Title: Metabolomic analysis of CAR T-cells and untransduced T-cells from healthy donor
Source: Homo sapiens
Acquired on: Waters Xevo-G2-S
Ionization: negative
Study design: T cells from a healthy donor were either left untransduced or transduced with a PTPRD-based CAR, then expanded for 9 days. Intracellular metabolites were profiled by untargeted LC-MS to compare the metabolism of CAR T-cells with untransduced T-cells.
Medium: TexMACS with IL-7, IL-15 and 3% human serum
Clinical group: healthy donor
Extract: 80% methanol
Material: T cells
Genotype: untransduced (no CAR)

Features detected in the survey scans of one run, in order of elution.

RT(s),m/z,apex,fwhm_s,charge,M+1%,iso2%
1283,407.863,4.2e3,8,-,-,-
1285,154.958,1.0e4,101,-,-,-
1288,214.934,4.0e3,32,-,-,-
1289,372.911,3.9e3,26,-,-,-
1290,136.941,4.4e3,11,-,-,-
1294,372.915,4.7e3,13,-,-,-
1296,324.873,5.0e3,16,-,-,-
1296,237.922,4.5e3,17,-,-,-
1297,245.879,1.1e4,14,-,-,-
1299,240.920,8.9e3,10,-,-,-
1299,507.829,4.7e3,11,-,-,-
1301,307.907,4.9e3,9,-,-,-
1303,240.916,7.1e3,10,-,-,-
1304,320.901,4.2e3,13,-,-,-
1305,244.892,7.2e3,9,-,-,-
1305,237.925,4.5e3,10,-,-,-
1312,371.844,4.0e3,10,-,-,-
